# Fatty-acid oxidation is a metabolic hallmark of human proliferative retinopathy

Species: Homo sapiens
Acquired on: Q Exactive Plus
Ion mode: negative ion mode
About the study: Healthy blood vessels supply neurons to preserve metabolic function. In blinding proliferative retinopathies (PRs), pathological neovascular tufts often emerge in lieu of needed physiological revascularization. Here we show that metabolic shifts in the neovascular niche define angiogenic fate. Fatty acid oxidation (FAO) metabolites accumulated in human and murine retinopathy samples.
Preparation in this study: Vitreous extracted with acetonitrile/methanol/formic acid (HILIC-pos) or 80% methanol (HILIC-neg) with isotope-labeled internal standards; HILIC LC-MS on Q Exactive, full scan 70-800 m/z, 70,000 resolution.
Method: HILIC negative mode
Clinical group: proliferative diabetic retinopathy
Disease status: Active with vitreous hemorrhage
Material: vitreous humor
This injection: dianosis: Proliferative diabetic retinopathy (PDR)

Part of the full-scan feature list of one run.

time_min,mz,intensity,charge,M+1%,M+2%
4.09,330.919,3.5e5,-,-,-
4.09,234.921,3.4e5,-,-,-
4.09,198.955,2.8e5,-,-,-
4.09,332.916,1.6e5,-,-,-
4.09,292.946,2.3e5,-,-,-
4.09,276.932,2.0e5,-,-,-
4.09,132.996,1.3e5,-,-,-
4.10,192.921,2.1e5,-,-,-
4.10,130.889,1.1e6,-,-,-
4.10,185.057,3.5e5,-,-,-
4.10,74.025,4.2e5,-,-,-
4.11,289.057,1.7e5,-,-,-
4.11,446.239,1.2e5,-,-,-
4.11,141.010,2.8e5,-,-,-
4.11,84.045,1.4e5,-,-,-
4.12,129.019,4.3e5,-,-,-
4.12,92.931,3.9e5,-,-,-
4.12,98.025,1.8e5,-,-,-
4.12,472.255,1.5e5,-,-,-
4.12,170.911,1.5e5,-,-,-
4.12,128.892,1.0e6,-,-,-
4.12,212.928,5.9e5,-,-,-
4.12,463.265,2.3e5,-,-,-
4.12,229.030,1.4e5,-,-,-
4.13,132.886,4.4e5,-,-,-
4.13,513.299,2.6e5,-,-,-
4.13,250.037,1.9e5,-,-,-
4.13,418.226,1.3e5,-,-,-
4.13,130.889,1.0e6,-,-,-
4.13,248.040,6.4e5,-,-,-
4.13,120.038,3.8e5,-,-,-
4.13,155.002,3.2e5,-,-,-
4.13,168.914,2.5e5,-,-,-
4.14,222.950,8.7e5,-,-,-
4.14,224.947,3.4e5,-,-,-
4.14,287.911,3.2e5,1,14,46
4.14,92.931,2.6e5,-,-,-
4.14,300.928,2.2e5,-,-,-
4.14,94.928,1.7e5,-,-,-
4.14,288.909,1.1e6,-,-,-
